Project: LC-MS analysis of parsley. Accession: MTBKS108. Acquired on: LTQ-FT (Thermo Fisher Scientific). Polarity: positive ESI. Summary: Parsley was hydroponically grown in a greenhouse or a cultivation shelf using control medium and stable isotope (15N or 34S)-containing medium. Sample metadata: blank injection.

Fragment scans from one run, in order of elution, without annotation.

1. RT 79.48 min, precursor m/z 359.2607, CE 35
108.9284 (22)
119.0087 (27)
136.9438 (22)
229.2689 (24)
247.0946 (23)
251.2856 (98)
253.1613 (29)
265.2110 (52)
269.2486 (26)
310.8352 (22)
313.1912 (27)
322.6982 (25)
327.8414 (34)
341.2622 (1000)
342.1190 (34)

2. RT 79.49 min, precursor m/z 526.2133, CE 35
209.0770 (189)
224.1955 (130)
252.7494 (205)
253.8615 (186)
271.3169 (126)
296.2955 (223)
327.3535 (399)
330.3358 (202)
333.2950 (218)
366.3137 (171)
421.4767 (202)
425.1274 (178)
437.4861 (162)
451.2115 (361)
452.2004 (312)
464.2433 (223)
477.2458 (193)
497.3963 (197)
507.5903 (1000)
508.2808 (895)
509.3138 (476)
523.3928 (136)

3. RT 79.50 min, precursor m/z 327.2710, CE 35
133.0777 (27)
136.8981 (24)
169.0569 (25)
174.9557 (55)
177.0350 (34)
181.1436 (29)
182.9823 (44)
197.0518 (38)
213.2321 (25)
214.9080 (24)
251.0013 (230)
252.9201 (441)
255.1260 (151)
283.2878 (44)
288.0256 (63)
293.2975 (47)
297.2254 (67)
311.2032 (1000)
312.1482 (33)
320.3120 (24)

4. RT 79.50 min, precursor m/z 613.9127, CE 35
237.1828 (370)
251.2203 (361)
266.9683 (349)
293.3165 (632)
311.0773 (420)
334.1730 (390)
351.3961 (856)
353.2319 (550)
365.2681 (370)
409.1496 (636)
427.4468 (375)
441.3375 (455)
490.3633 (326)
525.0761 (773)
539.2345 (371)
553.2974 (641)
554.3238 (531)
571.4934 (403)
577.2339 (425)
594.8593 (480)
595.5444 (1000)
596.4310 (885)

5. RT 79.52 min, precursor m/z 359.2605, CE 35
120.9095 (21)
211.1453 (22)
246.2654 (29)
251.2970 (62)
265.2617 (84)
271.1761 (26)
287.9857 (20)
298.6875 (47)
323.2748 (117)
341.1074 (1000)
342.1697 (39)
350.1997 (52)

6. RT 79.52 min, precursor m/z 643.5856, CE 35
221.1147 (266)
222.0638 (324)
249.1850 (280)
293.7380 (376)
295.2429 (580)
312.2038 (477)
321.7221 (216)
350.9426 (345)
363.3287 (365)
393.1498 (306)
413.3229 (532)
419.3747 (346)
454.7903 (224)
510.5860 (392)
511.3737 (480)
513.3158 (803)
544.3486 (298)
547.1723 (280)
555.3891 (523)
583.4482 (359)
625.2764 (1000)
626.4613 (398)

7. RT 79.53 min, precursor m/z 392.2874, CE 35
124.9987 (65)
134.9739 (43)
148.9587 (1000)
149.9926 (644)
166.9212 (236)
176.8524 (45)
179.9970 (46)
191.1816 (91)
222.9485 (58)
261.2002 (110)
279.8022 (249)
315.1264 (63)
333.3244 (87)
341.0253 (46)
343.3237 (229)
347.4059 (50)
351.0518 (76)
356.2814 (57)
360.9741 (77)
374.2202 (546)
375.2328 (430)
376.8056 (56)

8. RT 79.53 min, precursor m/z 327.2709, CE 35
122.8651 (39)
131.1049 (29)
132.9908 (32)
136.9035 (39)
175.0828 (95)
176.9403 (58)
178.9462 (36)
181.1044 (26)
183.1471 (38)
185.2133 (60)
187.0473 (67)
196.9852 (55)
215.0588 (38)
229.1362 (36)
250.7665 (276)
252.9888 (515)
255.1656 (137)
287.8497 (72)
297.0436 (55)
311.2122 (1000)
312.2684 (33)
320.7712 (25)

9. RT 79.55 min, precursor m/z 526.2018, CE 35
178.1547 (170)
223.2102 (211)
293.2729 (121)
295.0880 (107)
311.0411 (133)
334.8359 (203)
337.3430 (203)
338.2402 (238)
340.3745 (278)
353.1885 (109)
367.2350 (224)
379.3978 (195)
415.3546 (105)
433.0050 (170)
438.2640 (124)
459.0778 (120)
464.9318 (118)
466.3158 (114)
477.0707 (121)
507.5014 (285)
508.2963 (1000)
509.3134 (225)

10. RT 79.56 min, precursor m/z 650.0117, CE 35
211.1466 (259)
265.2674 (229)
351.0460 (604)
388.3407 (506)
391.3690 (394)
394.0027 (403)
403.2204 (283)
437.4794 (283)
477.5643 (203)
478.9208 (255)
519.5409 (258)
549.4199 (405)
561.4985 (298)
564.4673 (246)
574.3637 (197)
585.7811 (229)
588.4441 (289)
589.6506 (425)
590.5164 (447)
613.4030 (1000)
631.2429 (891)
632.2090 (977)

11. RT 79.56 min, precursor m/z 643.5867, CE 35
197.0280 (483)
277.2337 (1000)
293.2491 (725)
303.3494 (413)
309.2410 (482)
367.1998 (538)
381.2368 (595)
399.2388 (488)
413.3828 (712)
441.5377 (451)
451.1995 (926)
453.2514 (587)
457.3058 (768)
509.8768 (577)
541.0914 (684)
555.5698 (648)
558.3434 (615)
580.1509 (839)
601.9215 (553)
607.5997 (431)
625.2239 (985)
625.8521 (530)

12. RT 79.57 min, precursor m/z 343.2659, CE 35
308.2688 (23)
326.2063 (1000)
327.1310 (98)

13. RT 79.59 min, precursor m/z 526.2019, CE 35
191.1594 (155)
225.0807 (302)
248.0771 (221)
254.0922 (165)
263.0873 (180)
272.9875 (194)
277.2122 (161)
304.3467 (171)
327.2997 (249)
328.0579 (269)
352.9849 (182)
354.0810 (190)
419.6951 (253)
424.1936 (251)
436.2775 (415)
449.1000 (500)
463.0754 (405)
463.8430 (222)
466.6585 (978)
482.8497 (162)
508.4239 (1000)
509.5880 (381)

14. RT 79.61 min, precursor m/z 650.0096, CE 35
269.0814 (281)
275.2815 (269)
335.0466 (490)
351.2700 (237)
361.0486 (219)
367.4020 (302)
389.2807 (215)
399.3479 (229)
403.2394 (220)
427.3939 (311)
459.3963 (262)
461.3604 (342)
504.3548 (230)
523.2761 (216)
537.4719 (328)
545.3945 (323)
590.7109 (442)
592.3054 (542)
605.5610 (429)
615.2320 (213)
631.9484 (1000)
632.8146 (387)

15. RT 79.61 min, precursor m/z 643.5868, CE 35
193.2388 (340)
231.1071 (507)
280.0316 (347)
315.3570 (357)
337.0716 (581)
353.3448 (549)
395.3886 (292)
427.0408 (652)
433.3500 (297)
439.2469 (344)
440.8312 (523)
453.0027 (469)
455.3599 (550)
471.0969 (355)
491.1412 (837)
526.8838 (290)
569.1898 (385)
580.2249 (298)
586.1979 (356)
607.4514 (957)
625.3033 (1000)
626.4348 (727)

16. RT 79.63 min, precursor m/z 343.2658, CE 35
307.2666 (40)
325.2167 (1000)

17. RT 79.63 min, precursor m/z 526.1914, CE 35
197.0751 (181)
216.9704 (186)
223.2327 (203)
224.0384 (286)
264.2104 (415)
296.3530 (342)
325.2703 (426)
328.1695 (259)
337.1740 (188)
351.3095 (356)
394.4660 (220)
422.2650 (288)
433.0463 (234)
445.7205 (174)
465.4278 (213)
480.3869 (291)
482.5073 (295)
491.3674 (319)
507.5764 (832)
508.2595 (1000)
508.9803 (934)
516.5944 (186)

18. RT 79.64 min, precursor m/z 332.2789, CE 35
137.0680 (37)
149.0525 (41)
169.0733 (60)
174.1925 (36)
189.0921 (41)
191.1368 (296)
218.8225 (66)
222.0443 (67)
223.0401 (31)
228.2395 (37)
236.1153 (44)
240.2500 (54)
243.0794 (40)
247.9349 (42)
253.0833 (38)
254.9960 (108)
283.1510 (56)
286.3375 (128)
296.9900 (1000)
303.3519 (52)
314.2972 (990)
315.0988 (897)

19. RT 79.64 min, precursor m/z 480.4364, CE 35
146.8973 (92)
175.1350 (86)
179.1783 (104)
229.0735 (94)
280.8503 (84)
307.2296 (235)
337.2747 (111)
349.1297 (126)
377.3248 (92)
400.3385 (116)
418.2592 (141)
420.2852 (117)
422.3037 (212)
423.4062 (157)
435.0731 (133)
436.7091 (88)
444.2605 (122)
444.8675 (112)
447.4278 (136)
457.3776 (147)
462.3847 (1000)
463.3608 (641)

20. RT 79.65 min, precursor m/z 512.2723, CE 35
208.0797 (114)
245.8419 (85)
247.1569 (133)
280.0850 (164)
283.3199 (120)
293.1512 (90)
311.3503 (94)
321.1077 (108)
336.2382 (85)
354.7953 (137)
448.7655 (382)
449.5203 (200)
453.8320 (158)
461.1522 (148)
463.1062 (344)
466.4103 (154)
470.1526 (169)
471.1830 (136)
474.2933 (404)
477.4293 (216)
494.5789 (1000)
502.5622 (220)

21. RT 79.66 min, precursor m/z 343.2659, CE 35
307.2074 (39)
325.2216 (1000)

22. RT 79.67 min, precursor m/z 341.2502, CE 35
120.9645 (36)
135.0747 (38)
149.0835 (27)
247.2124 (51)
305.2759 (23)
323.2439 (1000)

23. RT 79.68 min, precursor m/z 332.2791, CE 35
98.9579 (81)
162.9354 (137)
175.0764 (44)
191.0425 (625)
206.1068 (60)
231.0087 (81)
236.0058 (41)
241.1632 (92)
253.1536 (108)
254.9514 (271)
256.0042 (63)
256.9956 (92)
269.1122 (50)
270.3106 (64)
283.0892 (52)
286.1241 (91)
291.0365 (41)
296.9769 (544)
301.1193 (406)
314.3057 (522)
315.0537 (1000)
315.8328 (55)

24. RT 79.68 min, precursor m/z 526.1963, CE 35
211.1713 (152)
219.2294 (239)
239.7476 (200)
253.1018 (148)
281.2740 (165)
295.2723 (130)
306.9977 (220)
321.2567 (136)
335.3549 (207)
353.0760 (137)
354.1918 (223)
367.2974 (269)
412.4956 (237)
438.2244 (199)
452.2426 (258)
465.1695 (420)
467.3942 (190)
490.4160 (259)
491.4028 (310)
507.8732 (1000)
508.7349 (358)
509.3553 (219)

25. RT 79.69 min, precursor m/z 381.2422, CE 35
209.1023 (28)
237.1762 (28)
249.0979 (21)
251.1099 (23)
267.1336 (23)
293.3436 (27)
302.6729 (26)
307.2824 (26)
321.2101 (44)
323.1972 (40)
335.0729 (35)
363.1823 (1000)
364.1504 (22)
372.2784 (25)

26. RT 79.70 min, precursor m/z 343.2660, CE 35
307.2113 (30)
325.1855 (1000)

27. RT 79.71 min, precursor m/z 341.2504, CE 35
109.0535 (24)
120.9931 (33)
135.0225 (32)
147.0185 (24)
247.3053 (61)
305.2776 (38)
323.2188 (1000)

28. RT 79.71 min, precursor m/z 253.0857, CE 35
106.9279 (46)
123.1393 (44)
128.9059 (114)
135.1095 (41)
147.0137 (55)
150.9862 (1000)
152.0571 (37)
155.0206 (61)
169.0785 (83)
174.9911 (42)
176.9923 (32)
179.0616 (59)
183.0804 (60)
192.9500 (54)
194.9934 (48)
197.0375 (79)
207.1414 (75)
211.2009 (63)
217.1026 (106)
225.1821 (187)
235.1730 (437)
238.0502 (250)

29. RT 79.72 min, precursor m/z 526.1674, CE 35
194.0578 (302)
194.9897 (523)
255.1166 (318)
279.2494 (448)
308.6805 (424)
335.2757 (286)
337.2579 (325)
353.2172 (440)
383.3018 (221)
396.3621 (307)
406.4541 (285)
407.3951 (299)
460.2321 (233)
465.5269 (447)
466.3247 (250)
467.3629 (351)
479.9836 (349)
484.6830 (597)
489.3835 (273)
507.3542 (584)
508.3432 (1000)
509.3002 (670)

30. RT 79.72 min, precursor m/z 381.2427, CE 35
123.1064 (22)
222.9875 (31)
275.1370 (22)
293.2668 (20)
307.1724 (30)
321.2642 (28)
323.2527 (41)
335.2361 (53)
337.2910 (31)
345.3715 (28)
357.8024 (23)
363.2581 (1000)

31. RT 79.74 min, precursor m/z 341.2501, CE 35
109.0719 (24)
121.0514 (33)
135.0335 (33)
217.0786 (23)
305.3455 (22)
323.3361 (1000)

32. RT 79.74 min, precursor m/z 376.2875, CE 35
121.0869 (61)
124.9154 (57)
133.0245 (53)
151.0405 (366)
153.1746 (125)
183.1114 (91)
208.9788 (104)
251.2168 (179)
256.0266 (236)
260.2419 (213)
276.1222 (93)
301.2855 (66)
320.2914 (157)
326.7441 (229)
327.3629 (604)
329.0108 (85)
332.3334 (90)
335.3028 (183)
339.9508 (138)
341.1582 (125)
358.1956 (1000)
359.2020 (731)

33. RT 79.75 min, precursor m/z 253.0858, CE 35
129.0480 (84)
135.1391 (38)
147.0179 (52)
151.0500 (1000)
151.9892 (63)
154.0568 (33)
159.0001 (65)
175.2006 (40)
177.0111 (52)
179.1392 (35)
183.1027 (26)
193.0916 (122)
195.0193 (91)
197.1509 (73)
206.1226 (38)
207.2564 (46)
217.1793 (147)
225.1605 (207)
232.0484 (44)
234.0787 (107)
235.1580 (362)
238.1435 (251)

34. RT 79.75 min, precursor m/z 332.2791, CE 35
97.1216 (80)
106.9472 (48)
121.1237 (60)
135.0595 (279)
183.1255 (136)
186.9798 (73)
191.0475 (999)
209.1708 (51)
226.9689 (40)
229.1493 (42)
237.2766 (117)
255.2364 (54)
255.8397 (47)
268.9435 (96)
273.1217 (58)
279.2581 (53)
283.2088 (238)
286.7776 (68)
290.8882 (86)
297.1139 (1000)
314.3839 (919)
315.0852 (744)

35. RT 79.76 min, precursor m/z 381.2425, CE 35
293.2914 (64)
307.0533 (21)
319.3011 (25)
321.1626 (21)
323.2282 (56)
337.4144 (21)
351.4044 (23)
363.1884 (1000)
364.2640 (32)

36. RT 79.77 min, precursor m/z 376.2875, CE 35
112.8512 (109)
121.9494 (96)
144.0551 (70)
151.1113 (235)
183.0684 (76)
186.9950 (137)
204.2422 (65)
253.1367 (74)
254.9310 (85)
267.2465 (62)
275.1921 (60)
293.1127 (48)
303.2853 (85)
319.1584 (257)
327.2766 (1000)
327.9356 (64)
328.6912 (221)
334.0704 (150)
341.3430 (514)
347.7083 (84)
358.3027 (985)
359.1127 (754)

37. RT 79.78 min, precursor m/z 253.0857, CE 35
80.8890 (41)
82.9812 (40)
108.8753 (46)
122.9509 (107)
125.0769 (42)
129.1298 (53)
135.0955 (40)
150.9991 (1000)
169.0324 (107)
175.1653 (65)
179.1805 (57)
185.1445 (52)
189.0500 (43)
195.0804 (76)
197.1916 (74)
211.1436 (115)
217.1577 (127)
224.1861 (90)
225.2286 (224)
234.2483 (94)
235.1734 (483)
238.1259 (185)

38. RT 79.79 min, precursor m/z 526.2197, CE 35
153.1442 (152)
215.2388 (187)
224.8556 (219)
255.2074 (154)
278.1005 (204)
280.2047 (180)
296.3544 (303)
302.0817 (178)
336.2209 (243)
337.2253 (233)
350.0316 (313)
351.2059 (288)
462.6981 (356)
466.7749 (228)
480.9825 (317)
484.9448 (325)
490.3423 (622)
491.3552 (411)
500.8254 (218)
507.5433 (1000)
508.3568 (547)
509.4355 (200)

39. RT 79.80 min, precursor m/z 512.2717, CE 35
179.7826 (91)
192.8914 (107)
205.1301 (115)
284.3284 (203)
287.0052 (254)
292.2528 (99)
336.9238 (149)
382.2362 (286)
394.3263 (148)
397.9366 (134)
404.2769 (89)
406.3912 (105)
414.5046 (140)
424.3304 (285)
438.3478 (107)
463.8363 (124)
466.1459 (205)
469.2661 (103)
470.2386 (120)
476.1244 (216)
494.3090 (1000)
495.3384 (183)

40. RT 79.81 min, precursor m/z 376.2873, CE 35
111.1482 (109)
123.0014 (217)
133.1353 (148)
149.0257 (79)
150.9805 (377)
153.0732 (94)
161.0400 (92)
205.1153 (122)
240.9166 (74)
256.2179 (91)
271.0597 (89)
308.9622 (194)
312.9447 (133)
314.2304 (114)
317.2982 (84)
327.3976 (224)
328.3161 (104)
331.8700 (137)
340.9807 (855)
347.2604 (117)
358.1115 (1000)
359.0549 (551)

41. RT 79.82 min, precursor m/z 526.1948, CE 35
254.1416 (151)
262.1657 (111)
277.2068 (228)
295.1729 (199)
309.2328 (136)
320.1442 (200)
353.0713 (132)
354.2322 (134)
389.3253 (238)
391.3985 (175)
409.3712 (228)
410.6505 (121)
425.5220 (246)
452.3389 (164)
462.4779 (308)
463.4489 (257)
465.4500 (349)
466.4707 (105)
473.1807 (165)
496.1122 (323)
508.3983 (1000)
509.2957 (445)

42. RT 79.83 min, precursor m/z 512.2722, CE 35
168.9684 (269)
202.1216 (366)
254.1507 (284)
264.2531 (275)
279.0536 (298)
293.0649 (221)
296.1567 (247)
323.2647 (337)
352.3919 (226)
353.4208 (398)
406.0747 (412)
410.4150 (430)
426.3024 (245)
434.4128 (233)
437.9322 (649)
453.4999 (269)
468.3687 (269)
477.2346 (421)
481.1813 (234)
493.6503 (704)
494.4385 (1000)
495.4609 (714)

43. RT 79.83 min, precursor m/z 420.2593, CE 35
147.1916 (77)
169.0994 (39)
193.1409 (35)
195.0314 (1000)
197.0433 (36)
213.1018 (32)
287.7781 (65)
306.2513 (36)
338.7426 (32)
356.7152 (46)
357.3535 (52)
359.0277 (49)
363.2447 (42)
369.1173 (33)
370.9314 (59)
374.7117 (33)
384.3743 (124)
385.1504 (189)
388.9095 (84)
401.9974 (198)
402.6592 (301)
403.3082 (116)

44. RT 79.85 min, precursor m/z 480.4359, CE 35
142.9925 (152)
223.1893 (127)
262.9844 (143)
277.2442 (207)
279.0077 (205)
290.3245 (233)
336.1181 (158)
348.9483 (163)
350.2859 (148)
353.9475 (161)
375.1889 (117)
392.2829 (145)
404.4954 (270)
418.7079 (202)
419.8198 (166)
422.4620 (223)
423.7438 (199)
434.5111 (383)
444.1251 (197)
453.3758 (241)
462.2006 (430)
463.4852 (1000)

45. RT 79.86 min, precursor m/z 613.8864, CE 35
267.1537 (633)
277.2372 (391)
325.1760 (659)
327.2167 (454)
339.3867 (372)
359.0871 (375)
379.4482 (343)
381.0146 (605)
383.3240 (548)
465.3530 (408)
481.3210 (373)
483.4542 (369)
535.2543 (369)
537.4053 (328)
539.2875 (473)
541.5353 (1000)
553.3075 (914)
567.3585 (715)
576.9854 (403)
585.3033 (663)
595.4178 (475)
596.6046 (779)

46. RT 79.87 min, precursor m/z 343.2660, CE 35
295.1447 (21)
308.3268 (41)
313.0972 (28)
326.2330 (1000)
327.2050 (69)

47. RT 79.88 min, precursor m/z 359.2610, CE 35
132.8548 (33)
151.0026 (20)
152.9443 (51)
165.1365 (22)
217.1653 (31)
225.2016 (24)
233.0619 (32)
247.1973 (163)
251.2670 (147)
271.1462 (29)
272.9921 (22)
281.2688 (29)
285.0539 (29)
313.2653 (53)
323.2809 (79)
324.0305 (70)
341.3116 (1000)
342.2195 (52)
349.7679 (22)

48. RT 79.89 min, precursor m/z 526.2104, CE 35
179.2044 (196)
183.1420 (203)
203.1831 (185)
251.2466 (175)
278.8165 (166)
281.2980 (282)
282.0017 (241)
297.2314 (176)
323.3621 (189)
351.4282 (196)
396.1811 (168)
408.3052 (326)
459.0970 (175)
461.3252 (303)
465.5361 (227)
466.3950 (542)
468.2522 (374)
469.7020 (235)
480.3126 (189)
507.3983 (338)
508.4531 (716)
509.2000 (1000)

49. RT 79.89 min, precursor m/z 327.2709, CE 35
98.9871 (35)
123.0379 (60)
124.9709 (34)
174.9649 (120)
176.8012 (58)
181.2060 (60)
183.0892 (43)
187.1156 (38)
197.1378 (52)
215.2112 (36)
249.0998 (57)
251.0270 (351)
252.9936 (591)
255.1306 (106)
269.2454 (42)
283.2289 (92)
288.9799 (33)
297.3583 (84)
301.2545 (33)
310.6706 (116)
311.3339 (1000)
312.2330 (49)

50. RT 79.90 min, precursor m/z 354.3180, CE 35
128.9307 (32)
295.1165 (51)
313.1375 (1000)
331.0132 (326)
336.2842 (600)
337.2461 (49)

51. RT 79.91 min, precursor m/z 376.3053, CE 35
150.9961 (813)
159.8600 (51)
167.1249 (151)
203.1050 (79)
205.2478 (121)
221.2829 (66)
247.0475 (95)
255.2006 (90)
269.2522 (45)
282.1833 (136)
283.3367 (75)
286.9169 (96)
288.1394 (53)
314.1751 (43)
316.2808 (102)
327.2836 (271)
331.1015 (50)
341.2474 (941)
344.7941 (383)
357.4405 (290)
358.2030 (448)
359.0544 (1000)

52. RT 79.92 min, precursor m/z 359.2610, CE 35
108.9599 (34)
120.9957 (29)
169.1458 (27)
191.0748 (49)
193.2435 (21)
197.2367 (24)
207.0455 (28)
211.2127 (46)
247.2968 (69)
253.2067 (21)
265.2623 (114)
271.1536 (25)
310.3873 (25)
323.1782 (47)
324.2290 (34)
341.1328 (1000)
342.1489 (48)
347.2487 (24)

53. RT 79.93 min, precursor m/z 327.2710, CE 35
131.1005 (45)
137.0521 (58)
157.0315 (54)
175.0406 (159)
176.9728 (55)
183.0635 (124)
187.1161 (60)
191.0279 (51)
197.0392 (94)
201.1063 (54)
213.2416 (46)
221.1538 (46)
251.0316 (333)
253.0107 (599)
255.0955 (175)
259.2125 (47)
283.0200 (80)
287.8950 (106)
297.1393 (44)
299.1731 (46)
311.1747 (1000)
312.1735 (49)

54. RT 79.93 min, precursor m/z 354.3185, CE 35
295.1125 (30)
313.2417 (1000)
318.0732 (33)
331.0803 (380)
336.2830 (675)

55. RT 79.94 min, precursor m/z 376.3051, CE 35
127.0281 (141)
145.0506 (67)
151.1290 (635)
164.9501 (91)
169.1857 (78)
173.2073 (76)
213.1412 (97)
241.7747 (85)
245.8583 (85)
255.1864 (174)
264.8990 (174)
299.1326 (220)
311.9432 (71)
320.3124 (69)
332.1161 (105)
334.2671 (242)
340.8005 (627)
341.4084 (170)
345.1899 (88)
349.3288 (83)
358.3373 (1000)
359.0749 (449)

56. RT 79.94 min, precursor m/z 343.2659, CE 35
308.1121 (22)
308.8976 (23)
313.1701 (46)
326.2190 (1000)
327.1898 (66)

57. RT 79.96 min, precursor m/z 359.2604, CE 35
164.9866 (29)
177.1169 (25)
211.1186 (27)
229.2503 (26)
255.1523 (33)
265.3152 (56)
271.2368 (21)
295.3170 (21)
301.3406 (22)
313.2841 (30)
316.3708 (24)
323.2993 (75)
328.0378 (30)
341.2658 (1000)

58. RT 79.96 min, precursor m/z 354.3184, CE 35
110.9911 (26)
266.3327 (25)
295.1336 (82)
312.6690 (69)
313.3162 (1000)
326.2476 (32)
331.0306 (366)
336.2159 (527)
337.2878 (28)

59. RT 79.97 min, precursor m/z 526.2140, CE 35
181.0313 (667)
221.2250 (699)
226.2726 (471)
263.3320 (457)
278.9594 (610)
307.0576 (409)
310.1546 (487)
327.1521 (755)
380.1578 (856)
406.2234 (450)
430.1483 (417)
437.2668 (509)
450.3891 (540)
459.2050 (564)
465.3923 (493)
466.4178 (565)
480.3339 (447)
492.0928 (514)
498.4501 (495)
507.4250 (610)
508.3571 (902)
509.3414 (1000)

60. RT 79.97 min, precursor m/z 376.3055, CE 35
137.1337 (27)
149.1523 (83)
151.1110 (1000)
174.1120 (30)
220.9394 (41)
221.8004 (27)
223.1254 (38)
264.1484 (42)
287.2975 (103)
318.3929 (92)
320.2653 (62)
323.2628 (48)
327.3553 (256)
330.3612 (77)
331.9359 (75)
333.3438 (108)
334.3789 (37)
341.1817 (675)
348.0828 (40)
359.4152 (313)
361.1623 (81)
367.3225 (31)

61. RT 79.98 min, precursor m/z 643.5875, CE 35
220.8130 (238)
307.2490 (352)
309.2773 (183)
318.0994 (259)
321.2546 (186)
339.1323 (268)
350.9916 (224)
369.1296 (195)
390.1154 (257)
397.0001 (278)
399.4503 (200)
431.2889 (200)
451.3607 (275)
467.5318 (261)
468.2728 (191)
469.1216 (329)
485.2964 (258)
539.5900 (227)
555.1677 (526)
602.6008 (204)
625.0673 (1000)
625.6998 (183)

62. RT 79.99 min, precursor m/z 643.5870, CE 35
223.1862 (202)
237.1652 (256)
267.2183 (225)
283.1193 (245)
331.7313 (203)
337.0683 (298)
339.3879 (166)
365.0818 (373)
368.9293 (256)
439.2861 (364)
455.2576 (554)
463.2350 (374)
523.3643 (375)
529.2003 (284)
546.1993 (200)
552.4354 (205)
555.5150 (556)
571.5843 (190)
583.4267 (606)
585.5786 (313)
625.4187 (1000)
626.4322 (279)

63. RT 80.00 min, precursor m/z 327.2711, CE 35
98.9571 (41)
123.0117 (66)
137.0659 (45)
145.0596 (63)
174.9659 (160)
181.1327 (55)
182.9731 (56)
187.0934 (56)
197.0856 (70)
229.1167 (63)
250.9909 (505)
253.0251 (741)
255.1160 (124)
271.0819 (67)
283.0527 (111)
288.0112 (41)
293.1753 (61)
297.1955 (74)
298.1833 (39)
311.2206 (1000)
312.1901 (59)
319.8623 (67)
